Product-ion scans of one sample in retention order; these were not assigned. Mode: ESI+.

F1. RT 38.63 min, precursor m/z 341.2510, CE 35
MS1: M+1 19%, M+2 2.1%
- 121.028:22
- 245.261:22
- 305.278:29
- 323.243:999

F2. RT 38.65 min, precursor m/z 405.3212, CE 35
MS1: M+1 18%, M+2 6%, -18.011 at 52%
- 168.984:22
- 323.230:32
- 325.152:21
- 337.251:32
- 339.331:25
- 341.197:999
- 342.212:225
- 343.120:121
- 355.149:307
- 356.099:65
- 357.155:36
- 358.310:71
- 359.206:337
- 360.253:77
- 368.128:22
- 369.077:23
- 384.890:20
- 386.251:112
- 387.192:693
- 388.232:65

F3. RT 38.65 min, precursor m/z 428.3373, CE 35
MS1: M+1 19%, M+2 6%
- 134.972:22
- 164.206:26
- 217.893:104
- 227.101:23
- 244.984:51
- 268.854:50
- 270.063:90
- 288.210:40
- 296.282:42
- 304.862:32
- 311.292:55
- 330.221:34
- 334.314:36
- 335.994:80
- 338.284:22
- 341.279:54
- 352.194:30
- 364.123:20
- 365.225:43
- 371.995:29
- 375.291:30
- 376.283:28
- 379.164:88
- 382.347:80
- 383.086:77
- 387.292:999
- 396.969:44
- 410.271:282
- 410.969:125
- 412.968:104
- 414.142:42
- 414.824:22

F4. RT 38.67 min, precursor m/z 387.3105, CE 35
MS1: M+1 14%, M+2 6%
- 119.080:141
- 133.087:126
- 135.066:999
- 137.083:30
- 151.121:176

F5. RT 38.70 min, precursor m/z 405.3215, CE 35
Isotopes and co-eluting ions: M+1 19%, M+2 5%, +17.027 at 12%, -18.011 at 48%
- 119.068:61
- 137.075:52
- 149.131:44
- 182.145:24
- 184.201:35
- 199.770:34
- 208.939:34
- 212.147:26
- 225.029:44
- 225.993:51
- 255.269:25
- 260.255:62
- 267.300:55
- 268.172:64
- 313.344:52
- 324.030:205
- 326.163:39
- 328.789:113
- 333.378:39
- 338.038:105
- 340.918:198
- 341.843:999
- 345.284:23
- 345.991:26
- 346.891:91
- 354.996:136
- 356.126:455
- 358.376:46
- 359.385:298
- 360.296:800
- 369.145:62
- 377.242:38
- 384.267:30
- 387.150:937
- 388.398:770
- 396.292:188

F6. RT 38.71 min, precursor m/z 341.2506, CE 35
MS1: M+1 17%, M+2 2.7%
- 109.133:22
- 247.245:35
- 305.233:21
- 323.257:999

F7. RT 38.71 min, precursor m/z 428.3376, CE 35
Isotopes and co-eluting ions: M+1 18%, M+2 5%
- 175.180:40
- 180.968:24
- 204.933:25
- 270.107:39
- 273.901:54
- 283.311:25
- 286.757:70
- 293.755:128
- 301.344:24
- 306.061:33
- 307.153:27
- 325.242:24
- 339.274:29
- 364.951:159
- 368.150:30
- 369.025:64
- 371.362:27
- 372.111:33
- 382.461:144
- 383.427:100
- 384.357:67
- 387.367:999
- 389.691:73
- 392.810:87
- 396.761:133
- 400.055:70
- 405.211:173
- 408.061:107
- 409.306:37
- 410.329:528
- 411.479:114
- 412.271:115
- 413.363:37
- 416.114:43
- 419.358:121
- 420.265:80

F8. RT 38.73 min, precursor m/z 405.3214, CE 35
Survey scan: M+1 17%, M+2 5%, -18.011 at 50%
- 341.215:999
- 342.206:244
- 343.307:84
- 355.136:237
- 356.162:49
- 357.196:29
- 358.314:38
- 359.049:401
- 360.081:99
- 361.219:31
- 362.778:45
- 365.246:26
- 369.280:36
- 373.084:36
- 385.984:84
- 387.184:698
- 388.198:74
- 389.005:26

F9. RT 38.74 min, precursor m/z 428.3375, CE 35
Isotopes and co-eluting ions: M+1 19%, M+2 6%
- 213.156:29
- 217.925:30
- 226.221:37
- 228.109:30
- 242.232:22
- 252.766:44
- 260.060:48
- 268.796:41
- 270.074:47
- 310.240:24
- 311.265:46
- 315.303:23
- 326.367:23
- 327.241:40
- 337.011:45
- 341.066:38
- 347.367:51
- 357.890:49
- 361.009:73
- 364.996:124
- 368.146:25
- 378.744:38
- 379.397:103
- 381.044:41
- 382.412:30
- 383.087:42
- 387.219:999
- 392.362:26
- 396.133:36
- 397.172:107
- 404.240:234
- 404.972:292
- 410.283:99
- 411.058:85
- 412.223:59
- 413.187:27

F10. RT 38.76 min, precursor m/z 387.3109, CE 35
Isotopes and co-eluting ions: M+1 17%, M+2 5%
- 119.041:128
- 133.139:120
- 135.068:999
- 137.112:25
- 151.140:194

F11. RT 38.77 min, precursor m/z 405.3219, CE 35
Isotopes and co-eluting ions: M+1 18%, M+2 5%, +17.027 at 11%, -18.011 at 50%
- 323.206:31
- 327.267:27
- 337.184:37
- 341.216:999
- 342.279:214
- 343.280:96
- 355.003:222
- 356.057:55
- 357.214:48
- 358.398:49
- 359.046:353
- 360.227:98
- 362.777:40
- 364.927:25
- 367.854:22
- 369.069:52
- 373.019:52
- 383.179:25
- 384.147:25
- 386.661:330
- 387.348:928
- 388.266:32
- 394.341:27
- 403.788:76

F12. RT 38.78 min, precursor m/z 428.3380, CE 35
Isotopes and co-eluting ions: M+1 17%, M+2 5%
- 139.183:39
- 181.069:24
- 184.192:24
- 189.108:46
- 191.180:35
- 227.250:53
- 254.991:40
- 270.159:38
- 287.333:27
- 288.192:29
- 297.322:97
- 301.955:57
- 329.048:36
- 330.294:23
- 335.361:33
- 341.403:80
- 350.028:35
- 355.426:45
- 358.182:63
- 364.665:37
- 365.368:123
- 367.119:50
- 373.927:42
- 379.200:199
- 382.060:102
- 383.947:56
- 387.267:999
- 392.300:64
- 393.275:47
- 396.988:305
- 405.400:50
- 409.344:132
- 410.395:590
- 411.401:64
- 412.493:81
- 419.057:99

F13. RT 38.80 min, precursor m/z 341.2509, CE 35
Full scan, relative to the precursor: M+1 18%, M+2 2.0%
- 247.225:41
- 305.263:36
- 323.234:999

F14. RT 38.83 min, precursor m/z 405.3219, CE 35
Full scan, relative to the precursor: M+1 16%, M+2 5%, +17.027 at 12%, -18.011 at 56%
- 155.189:23
- 183.076:21
- 191.243:62
- 199.045:28
- 260.285:88
- 270.739:52
- 287.102:48
- 324.289:22
- 334.308:30
- 335.310:30
- 338.201:79
- 341.652:390
- 342.357:999
- 351.657:25
- 356.125:195
- 357.198:30
- 360.158:373
- 363.698:108
- 369.247:36
- 373.745:71
- 377.324:39
- 381.704:25
- 383.685:46
- 385.250:26
- 387.309:294
- 388.059:52

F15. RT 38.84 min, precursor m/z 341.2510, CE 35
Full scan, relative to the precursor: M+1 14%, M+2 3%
- 135.115:36
- 161.061:21
- 217.102:21
- 305.311:31
- 323.250:999

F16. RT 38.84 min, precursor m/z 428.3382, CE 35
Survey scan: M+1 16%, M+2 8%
- 217.797:30
- 230.068:25
- 244.016:44
- 246.064:48
- 286.913:62
- 325.383:49
- 327.235:26
- 336.294:31
- 341.201:69
- 347.269:31
- 358.090:33
- 368.929:60
- 371.408:40
- 378.775:28
- 382.027:67
- 383.223:58
- 387.337:999
- 392.215:34
- 393.300:31
- 395.154:30
- 397.305:39
- 404.041:240
- 404.897:312
- 410.239:235
- 411.148:171
- 412.138:40
- 413.177:107
- 418.714:21

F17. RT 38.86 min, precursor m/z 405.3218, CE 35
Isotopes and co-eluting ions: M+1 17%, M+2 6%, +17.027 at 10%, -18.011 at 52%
- 341.231:999
- 342.275:235
- 343.334:43
- 355.107:161
- 356.241:40
- 357.194:39
- 359.064:346
- 360.204:67
- 362.808:23
- 365.069:22
- 368.409:24
- 369.260:33
- 373.005:46
- 387.244:515
- 388.214:50

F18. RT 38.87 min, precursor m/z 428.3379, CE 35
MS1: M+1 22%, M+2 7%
- 147.189:22
- 165.089:33
- 177.068:40
- 185.185:72
- 199.212:27
- 205.090:25
- 247.170:51
- 258.290:47
- 269.030:64
- 269.940:33
- 302.771:20
- 307.119:91
- 325.122:41
- 341.144:65
- 342.332:39
- 342.983:24
- 369.403:69
- 379.098:20
- 380.459:47
- 383.133:30
- 387.203:999
- 396.261:59
- 397.107:22
- 400.188:22
- 404.464:393
- 405.093:392
- 406.752:33
- 410.220:164
- 411.217:49
- 413.258:64
- 423.269:42

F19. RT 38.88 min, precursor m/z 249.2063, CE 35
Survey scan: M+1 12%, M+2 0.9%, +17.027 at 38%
- 95.120:27
- 101.114:38
- 133.126:29
- 172.982:999
- 175.164:50
- 189.147:27
- 191.210:23
- 193.131:37
- 203.076:20
- 208.137:21
- 228.228:30
- 231.133:159

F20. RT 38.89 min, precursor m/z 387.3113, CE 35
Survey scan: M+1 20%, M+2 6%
- 119.032:124
- 133.093:129
- 135.036:999
- 136.998:26
- 151.105:173
- 369.235:31

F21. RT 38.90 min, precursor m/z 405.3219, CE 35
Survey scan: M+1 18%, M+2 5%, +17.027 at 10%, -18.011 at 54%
- 325.264:30
- 337.294:22
- 341.234:999
- 342.226:273
- 343.238:90
- 355.150:185
- 356.233:73
- 358.302:27
- 359.056:400
- 360.175:78
- 362.858:66
- 365.130:26
- 369.286:47
- 372.948:34
- 386.289:133
- 387.294:689
- 388.160:41

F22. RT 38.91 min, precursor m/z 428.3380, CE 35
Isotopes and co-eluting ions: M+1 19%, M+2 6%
- 140.112:23
- 146.980:29
- 173.893:25
- 229.133:25
- 230.927:36
- 241.247:28
- 255.104:24
- 268.774:35
- 292.348:38
- 329.255:27
- 341.966:27
- 354.253:47
- 365.196:57
- 379.920:70
- 382.431:195
- 383.248:114
- 384.057:60
- 384.965:44
- 386.659:169
- 387.263:999
- 391.474:47
- 392.924:35
- 396.474:58
- 397.214:27
- 404.419:436
- 405.111:280
- 407.215:39
- 410.238:160
- 411.169:24
- 418.818:68

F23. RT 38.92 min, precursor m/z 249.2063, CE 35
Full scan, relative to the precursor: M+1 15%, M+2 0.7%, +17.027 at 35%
- 101.091:70
- 109.120:24
- 117.048:104
- 173.103:999
- 191.069:35
- 207.248:23
- 208.211:27
- 212.879:20
- 231.068:113

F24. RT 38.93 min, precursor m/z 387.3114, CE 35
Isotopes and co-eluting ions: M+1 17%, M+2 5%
- 119.152:123
- 133.112:134
- 135.074:999
- 137.123:25
- 151.079:183

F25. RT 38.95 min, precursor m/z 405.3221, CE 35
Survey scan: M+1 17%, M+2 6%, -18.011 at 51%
- 323.252:37
- 341.252:999
- 342.291:257
- 343.101:88
- 355.189:163
- 356.066:51
- 357.065:35
- 358.374:39
- 359.072:380
- 360.077:87
- 361.212:34
- 362.746:28
- 363.915:28
- 365.063:31
- 369.039:75
- 372.916:48
- 373.919:29
- 386.300:113
- 387.270:432
- 388.250:46

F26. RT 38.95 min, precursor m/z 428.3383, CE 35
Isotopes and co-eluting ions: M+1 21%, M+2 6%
- 209.159:31
- 231.884:23
- 246.172:48
- 267.800:21
- 278.995:28
- 307.171:42
- 334.121:25
- 335.258:25
- 341.023:51
- 351.042:20
- 359.767:37
- 364.979:48
- 368.448:30
- 372.312:31
- 379.050:95
- 382.203:55
- 383.142:54
- 387.250:999
- 393.417:67
- 397.157:51
- 398.237:22
- 400.162:32
- 402.217:47
- 403.837:41
- 404.731:550
- 409.695:34
- 410.449:165
- 412.393:73
- 413.300:42

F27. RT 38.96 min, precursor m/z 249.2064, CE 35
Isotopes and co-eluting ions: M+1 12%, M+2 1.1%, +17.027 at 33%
- 101.081:40
- 114.138:32
- 115.037:282
- 116.997:107
- 133.030:39
- 173.146:999
- 175.016:116
- 179.137:21
- 191.177:27
- 231.189:126

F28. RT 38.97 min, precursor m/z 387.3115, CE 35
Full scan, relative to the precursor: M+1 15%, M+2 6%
- 119.070:128
- 133.097:120
- 135.047:999
- 151.052:195
- 369.248:21

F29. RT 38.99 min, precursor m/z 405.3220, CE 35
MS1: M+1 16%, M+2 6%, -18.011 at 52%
- 323.231:25
- 341.194:999
- 342.251:256
- 343.297:103
- 355.168:189
- 356.156:55
- 357.083:34
- 358.977:451
- 360.153:109
- 360.984:21
- 362.782:30
- 365.254:25
- 369.315:45
- 372.794:56
- 373.794:26
- 387.286:519
- 388.355:53

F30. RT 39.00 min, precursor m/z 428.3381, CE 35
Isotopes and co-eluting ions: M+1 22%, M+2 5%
- 229.195:30
- 244.307:43
- 255.106:29
- 265.008:23
- 286.924:35
- 299.134:35
- 305.257:28
- 307.328:21
- 361.242:29
- 365.142:160
- 368.888:26
- 379.349:54
- 382.457:51
- 385.950:24
- 387.276:999
- 392.354:58
- 394.008:25
- 396.941:21
- 404.653:466
- 406.939:42
- 409.988:171
- 411.228:112
- 413.169:39
- 425.158:24

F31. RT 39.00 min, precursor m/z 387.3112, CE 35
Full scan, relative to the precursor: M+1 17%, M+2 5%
- 119.061:140
- 133.079:114
- 135.076:999
- 137.058:27
- 151.070:172

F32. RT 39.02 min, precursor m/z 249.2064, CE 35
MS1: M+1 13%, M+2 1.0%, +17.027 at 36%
- 101.106:77
- 114.992:485
- 117.088:145
- 123.115:27
- 133.011:20
- 173.145:999
- 174.858:91
- 191.017:35
- 207.113:49
- 208.125:36
- 213.149:22
- 221.115:20
- 231.148:198

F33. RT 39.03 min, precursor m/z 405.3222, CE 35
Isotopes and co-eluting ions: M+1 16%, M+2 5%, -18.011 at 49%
- 341.184:999
- 342.287:231
- 343.163:49
- 355.160:157
- 356.182:44
- 357.153:40
- 358.410:55
- 359.147:338
- 360.254:53
- 362.816:24
- 363.996:27
- 365.208:20
- 368.332:29
- 369.185:31
- 373.035:59
- 386.040:98
- 387.247:882
- 388.319:25
- 394.684:34

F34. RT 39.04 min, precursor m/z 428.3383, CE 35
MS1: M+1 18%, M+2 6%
- 157.165:35
- 173.198:29
- 229.046:34
- 268.737:37
- 270.144:114
- 295.171:51
- 310.200:36
- 319.273:20
- 341.049:43
- 352.768:31
- 365.359:90
- 378.964:87
- 382.307:63
- 387.239:999
- 392.318:90
- 397.118:22
- 400.333:57
- 401.396:23
- 404.108:281
- 405.012:397
- 409.034:21
- 410.103:189
- 410.822:55
- 412.229:67
- 413.378:98
- 414.208:86

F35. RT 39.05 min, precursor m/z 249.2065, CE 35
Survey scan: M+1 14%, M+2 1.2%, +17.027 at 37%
- 101.079:30
- 109.072:50
- 115.053:309
- 159.031:21
- 173.128:999
- 175.207:92
- 231.083:151
- 240.025:22

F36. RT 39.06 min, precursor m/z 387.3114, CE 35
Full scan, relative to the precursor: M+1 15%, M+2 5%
- 119.074:131
- 133.069:121
- 135.057:999
- 137.120:23
- 151.065:173
- 378.314:22

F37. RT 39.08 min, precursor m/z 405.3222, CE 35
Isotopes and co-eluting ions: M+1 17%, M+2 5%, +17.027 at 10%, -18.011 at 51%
- 323.190:31
- 337.048:27
- 341.198:999
- 342.174:292
- 343.244:51
- 355.102:150
- 356.220:57
- 359.081:328
- 360.084:87
- 362.875:27
- 365.305:34
- 369.157:31
- 372.875:42
- 387.185:711
- 388.231:44

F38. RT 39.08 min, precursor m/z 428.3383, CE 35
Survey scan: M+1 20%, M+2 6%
- 176.825:25
- 217.989:31
- 245.921:27
- 267.191:21
- 268.716:43
- 287.309:25
- 341.177:25
- 359.097:26
- 372.004:74
- 379.037:43
- 382.308:84
- 383.267:59
- 387.231:999
- 392.370:78
- 403.109:21
- 404.457:472
- 405.249:144
- 407.736:25
- 410.190:234
- 411.148:87
- 411.932:30
- 419.162:88

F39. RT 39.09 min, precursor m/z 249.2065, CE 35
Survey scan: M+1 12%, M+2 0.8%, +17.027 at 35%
- 114.895:366
- 117.145:170
- 132.995:25
- 135.097:24
- 173.136:999
- 173.998:30
- 175.091:89
- 231.118:224

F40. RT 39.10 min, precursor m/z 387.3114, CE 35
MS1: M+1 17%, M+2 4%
- 119.070:129
- 133.046:120
- 135.098:999
- 137.115:25
- 151.029:176
- 369.140:25
- 378.367:22

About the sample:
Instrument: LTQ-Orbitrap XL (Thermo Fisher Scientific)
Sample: blank or medium control
Data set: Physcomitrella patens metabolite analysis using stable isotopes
